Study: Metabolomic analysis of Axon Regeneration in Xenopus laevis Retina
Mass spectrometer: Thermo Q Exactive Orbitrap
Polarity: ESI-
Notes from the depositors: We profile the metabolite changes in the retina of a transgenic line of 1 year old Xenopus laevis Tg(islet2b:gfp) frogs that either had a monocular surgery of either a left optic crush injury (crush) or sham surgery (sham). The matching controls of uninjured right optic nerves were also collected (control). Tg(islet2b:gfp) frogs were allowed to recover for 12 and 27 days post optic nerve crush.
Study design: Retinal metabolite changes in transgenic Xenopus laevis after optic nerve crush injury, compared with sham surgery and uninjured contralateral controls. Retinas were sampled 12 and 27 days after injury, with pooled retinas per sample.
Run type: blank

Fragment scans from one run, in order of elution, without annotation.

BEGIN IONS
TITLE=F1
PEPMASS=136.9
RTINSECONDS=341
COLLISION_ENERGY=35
93.0 1
136.9 100
END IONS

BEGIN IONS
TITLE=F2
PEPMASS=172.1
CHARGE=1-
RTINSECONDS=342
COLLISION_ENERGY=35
87.7 1
128.9 2
131.1 2
145.0 2
156.1 56
157.1 6
170.1 1
172.1 100
END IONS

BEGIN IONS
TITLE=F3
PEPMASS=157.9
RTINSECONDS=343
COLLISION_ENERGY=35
58.0 78
60.0 5
69.0 2
103.0 3
131.0 6
157.9 100
END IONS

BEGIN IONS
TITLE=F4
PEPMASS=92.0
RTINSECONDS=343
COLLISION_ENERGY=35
54.9 40
55.7 38
67.1 42
78.0 48
81.0 57
81.1 52
81.1 69
87.7 100
87.7 96
91.9 78
END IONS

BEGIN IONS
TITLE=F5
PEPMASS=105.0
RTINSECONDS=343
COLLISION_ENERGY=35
50.3 14
55.1 17
58.1 17
59.0 100
59.4 13
61.9 17
62.1 14
67.6 17
69.6 15
77.7 16
80.7 15
81.1 17
87.7 30
89.0 17
91.6 16
END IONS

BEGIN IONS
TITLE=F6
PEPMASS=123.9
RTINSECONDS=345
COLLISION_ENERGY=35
50.4 1
54.2 1
55.0 1
56.1 1
57.5 1
57.7 1
62.1 1
66.8 1
70.6 1
75.7 1
76.0 1
80.9 2
87.7 1
87.7 3
91.9 2
96.6 1
99.7 1
100.7 1
104.8 1
108.5 1
110.2 1
123.9 100
END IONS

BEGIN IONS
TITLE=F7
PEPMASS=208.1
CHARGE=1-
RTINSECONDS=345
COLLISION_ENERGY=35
156.1 8
172.1 100
173.1 9
END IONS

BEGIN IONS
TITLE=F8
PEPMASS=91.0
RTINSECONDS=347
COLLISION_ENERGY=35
51.4 44
55.0 42
60.0 45
77.3 46
79.0 43
87.7 100
END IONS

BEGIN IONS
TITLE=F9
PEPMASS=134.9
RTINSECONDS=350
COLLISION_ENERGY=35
134.9 100
END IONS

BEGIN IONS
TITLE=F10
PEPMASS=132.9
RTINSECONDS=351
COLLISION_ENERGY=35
132.9 100
END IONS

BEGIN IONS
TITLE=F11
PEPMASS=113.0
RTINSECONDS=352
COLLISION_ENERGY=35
69.0 100
113.0 6
END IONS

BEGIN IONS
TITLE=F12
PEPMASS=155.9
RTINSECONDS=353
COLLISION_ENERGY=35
58.0 98
87.7 2
155.9 100
END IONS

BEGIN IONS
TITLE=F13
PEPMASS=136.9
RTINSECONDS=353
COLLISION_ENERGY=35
136.9 100
END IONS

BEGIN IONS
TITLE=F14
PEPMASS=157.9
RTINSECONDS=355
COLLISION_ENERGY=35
58.0 89
60.0 6
69.0 3
113.0 3
131.0 5
157.9 100
END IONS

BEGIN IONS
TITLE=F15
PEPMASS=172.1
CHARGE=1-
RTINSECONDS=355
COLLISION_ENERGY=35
128.9 4
131.1 2
145.0 1
156.1 47
157.1 4
172.1 100
END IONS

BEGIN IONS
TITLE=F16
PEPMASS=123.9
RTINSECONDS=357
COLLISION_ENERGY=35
81.1 1
91.9 1
94.0 1
122.0 1
123.9 100
END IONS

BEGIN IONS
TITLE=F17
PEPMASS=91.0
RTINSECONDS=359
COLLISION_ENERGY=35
53.3 45
54.4 42
60.7 53
62.1 61
67.4 49
69.6 51
70.7 67
74.0 65
81.0 56
82.8 59
87.7 60
87.7 100
87.7 72
87.7 95
END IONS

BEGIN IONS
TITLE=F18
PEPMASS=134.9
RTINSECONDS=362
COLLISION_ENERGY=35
134.9 100
END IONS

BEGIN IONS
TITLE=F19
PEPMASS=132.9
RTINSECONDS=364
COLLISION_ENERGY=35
132.9 100
END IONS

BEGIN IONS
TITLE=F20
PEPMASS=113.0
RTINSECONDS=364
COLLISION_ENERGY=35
69.0 100
113.0 5
END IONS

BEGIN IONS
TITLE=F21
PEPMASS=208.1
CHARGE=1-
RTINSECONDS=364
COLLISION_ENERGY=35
87.7 3
91.9 4
156.1 17
172.1 100
173.1 8
END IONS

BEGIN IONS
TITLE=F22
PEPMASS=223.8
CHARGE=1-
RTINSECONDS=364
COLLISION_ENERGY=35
123.9 100
125.9 85
126.9 3
223.8 44
END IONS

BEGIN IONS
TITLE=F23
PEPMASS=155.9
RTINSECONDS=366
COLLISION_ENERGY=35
58.0 71
155.9 100
END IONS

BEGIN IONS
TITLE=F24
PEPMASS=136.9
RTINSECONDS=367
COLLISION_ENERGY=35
91.9 1
136.9 100
END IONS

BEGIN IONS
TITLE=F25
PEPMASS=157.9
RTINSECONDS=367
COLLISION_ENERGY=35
58.0 100
60.0 6
113.0 2
131.0 4
157.9 92
END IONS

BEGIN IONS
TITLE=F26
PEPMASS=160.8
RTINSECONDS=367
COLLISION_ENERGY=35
53.5 2
55.0 2
60.0 2
70.6 2
74.3 2
74.7 2
75.7 2
87.1 2
87.7 2
87.7 4
87.7 3
91.9 2
102.8 2
107.9 2
110.5 3
112.7 2
131.4 2
160.8 100
END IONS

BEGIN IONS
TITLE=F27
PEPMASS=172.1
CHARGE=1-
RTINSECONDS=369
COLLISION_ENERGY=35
128.9 4
131.1 2
156.1 66
157.1 1
157.1 7
172.1 100
END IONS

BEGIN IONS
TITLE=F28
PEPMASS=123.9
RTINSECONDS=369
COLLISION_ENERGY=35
68.9 1
74.9 1
87.7 2
91.9 1
111.9 1
113.0 1
120.9 1
123.9 100
END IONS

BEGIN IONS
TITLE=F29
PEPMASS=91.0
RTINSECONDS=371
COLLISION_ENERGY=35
50.4 34
53.5 35
54.8 35
55.0 38
56.8 44
60.8 35
62.0 36
62.1 37
63.8 37
68.2 36
70.6 37
76.6 35
81.1 47
87.7 100
91.0 44
END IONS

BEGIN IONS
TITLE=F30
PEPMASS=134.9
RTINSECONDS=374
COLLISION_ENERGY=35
134.9 100
END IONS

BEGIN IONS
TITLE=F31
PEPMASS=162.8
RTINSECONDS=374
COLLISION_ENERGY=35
51.7 1
62.1 1
62.1 1
64.6 1
66.0 2
70.6 1
93.9 1
112.2 1
119.0 15
131.4 1
131.9 1
159.1 1
162.8 100
END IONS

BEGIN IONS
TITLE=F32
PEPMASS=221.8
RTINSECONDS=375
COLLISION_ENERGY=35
87.7 3
123.9 100
221.8 21
END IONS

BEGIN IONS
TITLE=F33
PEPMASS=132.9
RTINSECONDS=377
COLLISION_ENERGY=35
132.9 100
END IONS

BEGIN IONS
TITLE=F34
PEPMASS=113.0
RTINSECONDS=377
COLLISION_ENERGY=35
69.0 100
113.0 7
END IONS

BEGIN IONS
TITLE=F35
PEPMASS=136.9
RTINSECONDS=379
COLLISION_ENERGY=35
136.9 100
END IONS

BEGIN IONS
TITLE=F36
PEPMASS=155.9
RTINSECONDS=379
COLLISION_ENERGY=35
58.0 96
155.9 100
END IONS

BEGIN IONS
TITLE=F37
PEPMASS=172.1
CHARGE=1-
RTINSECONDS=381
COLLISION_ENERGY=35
57.5 2
69.1 2
78.3 2
87.7 2
87.7 4
87.7 3
91.9 4
93.2 2
94.0 2
94.2 2
97.5 2
111.9 2
126.6 2
128.9 6
131.2 2
156.1 53
157.1 4
158.4 2
158.9 3
166.9 2
170.1 2
172.1 100
END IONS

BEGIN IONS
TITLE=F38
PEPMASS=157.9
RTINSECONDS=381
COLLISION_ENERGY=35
58.0 100
60.0 6
69.0 3
113.0 4
131.0 3
157.9 86
END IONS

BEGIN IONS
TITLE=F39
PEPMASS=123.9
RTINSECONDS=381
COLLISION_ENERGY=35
54.9 1
70.6 1
87.7 2
87.7 3
121.9 1
123.9 100
END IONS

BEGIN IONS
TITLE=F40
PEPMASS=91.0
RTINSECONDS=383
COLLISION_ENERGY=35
50.8 60
51.9 73
52.0 60
54.2 58
55.0 65
56.8 67
63.2 65
66.6 63
74.3 71
87.7 100
END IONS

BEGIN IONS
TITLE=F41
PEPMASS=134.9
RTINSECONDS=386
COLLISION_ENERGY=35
134.9 100
END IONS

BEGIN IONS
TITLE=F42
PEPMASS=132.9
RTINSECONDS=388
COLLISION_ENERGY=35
132.9 100
END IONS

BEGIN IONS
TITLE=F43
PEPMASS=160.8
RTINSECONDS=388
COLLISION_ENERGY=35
60.0 1
73.9 1
91.9 2
93.5 1
110.1 1
131.0 1
131.5 1
160.8 100
END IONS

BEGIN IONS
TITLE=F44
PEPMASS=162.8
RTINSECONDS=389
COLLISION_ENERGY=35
53.8 2
57.0 2
62.1 2
66.9 2
69.1 2
72.1 2
87.6 2
87.7 2
91.9 5
119.0 21
131.4 2
162.8 100
END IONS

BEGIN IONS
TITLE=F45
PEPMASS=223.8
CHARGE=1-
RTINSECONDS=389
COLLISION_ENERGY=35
87.7 2
87.7 2
91.9 3
123.9 100
125.9 81
126.9 3
223.8 43
END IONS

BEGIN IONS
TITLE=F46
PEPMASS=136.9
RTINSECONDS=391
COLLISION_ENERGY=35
136.9 100
END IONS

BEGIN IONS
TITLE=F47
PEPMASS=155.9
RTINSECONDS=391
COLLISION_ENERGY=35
58.0 91
155.9 100
END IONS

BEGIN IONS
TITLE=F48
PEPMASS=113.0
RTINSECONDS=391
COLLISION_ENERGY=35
69.0 100
113.0 6
END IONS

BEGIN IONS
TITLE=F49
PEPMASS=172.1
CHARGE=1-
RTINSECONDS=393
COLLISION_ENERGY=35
127.9 1
128.9 13
131.1 1
131.5 1
145.0 1
156.1 41
157.1 3
172.1 100
END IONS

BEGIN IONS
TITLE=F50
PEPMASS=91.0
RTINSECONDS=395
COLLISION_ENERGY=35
62.0 67
67.2 65
69.5 65
70.6 92
71.5 57
73.9 67
75.2 60
87.7 100
87.7 82
87.7 99
89.3 81
END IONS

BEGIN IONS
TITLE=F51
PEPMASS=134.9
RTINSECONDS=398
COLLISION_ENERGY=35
134.9 100
END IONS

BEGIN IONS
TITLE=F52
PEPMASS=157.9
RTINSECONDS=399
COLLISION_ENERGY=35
58.0 88
60.0 6
69.0 2
113.0 2
157.9 100
END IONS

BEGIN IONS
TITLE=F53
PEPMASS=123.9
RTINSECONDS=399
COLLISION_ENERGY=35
51.5 2
55.0 1
55.7 1
59.1 2
61.9 1
62.0 1
62.1 2
62.1 1
64.5 1
68.7 1
70.5 2
73.8 1
81.0 2
87.7 5
91.9 2
92.1 1
93.3 1
123.9 100
END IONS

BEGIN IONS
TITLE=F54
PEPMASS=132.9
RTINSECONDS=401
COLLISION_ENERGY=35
132.9 100
END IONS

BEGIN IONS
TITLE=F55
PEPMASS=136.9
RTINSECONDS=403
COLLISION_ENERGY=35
136.9 100
END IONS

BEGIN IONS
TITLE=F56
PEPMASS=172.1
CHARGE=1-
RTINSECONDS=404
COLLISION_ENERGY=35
64.7 1
66.6 1
75.0 1
76.7 1
87.7 2
87.7 2
91.7 1
91.9 2
104.0 1
110.5 1
112.1 1
112.3 1
112.6 1
127.9 2
128.9 18
131.1 2
137.6 1
144.8 1
145.0 2
156.1 50
157.1 4
172.1 100
END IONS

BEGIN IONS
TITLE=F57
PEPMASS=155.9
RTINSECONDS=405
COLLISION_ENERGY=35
58.0 100
155.9 98
END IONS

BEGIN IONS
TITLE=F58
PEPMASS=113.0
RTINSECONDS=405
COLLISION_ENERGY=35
52.9 2
69.0 100
87.7 2
87.7 4
103.4 2
113.0 7
END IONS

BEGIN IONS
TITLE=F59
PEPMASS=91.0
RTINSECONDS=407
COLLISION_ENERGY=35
50.7 44
53.8 50
55.0 51
58.9 42
58.9 39
62.1 46
62.9 51
66.8 43
69.4 40
81.0 45
81.0 55
81.0 46
87.7 100
END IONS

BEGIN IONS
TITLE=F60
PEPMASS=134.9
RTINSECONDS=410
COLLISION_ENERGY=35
134.9 100
END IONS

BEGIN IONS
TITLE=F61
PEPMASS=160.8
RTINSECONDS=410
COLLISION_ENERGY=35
60.0 1
62.5 1
62.6 1
62.6 1
71.6 1
78.3 1
81.8 1
87.7 1
87.7 2
87.7 2
91.9 3
107.9 1
117.6 1
127.7 1
142.4 1
160.8 100
END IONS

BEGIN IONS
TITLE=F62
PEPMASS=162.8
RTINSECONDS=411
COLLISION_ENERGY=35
50.6 3
53.1 3
53.3 3
62.1 3
69.0 3
72.5 3
87.7 3
87.7 12
87.7 6
88.2 4
110.5 3
119.0 20
119.3 3
122.9 3
158.8 3
158.8 6
162.8 100
END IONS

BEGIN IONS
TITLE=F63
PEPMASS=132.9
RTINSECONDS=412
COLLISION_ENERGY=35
87.7 1
132.9 100
END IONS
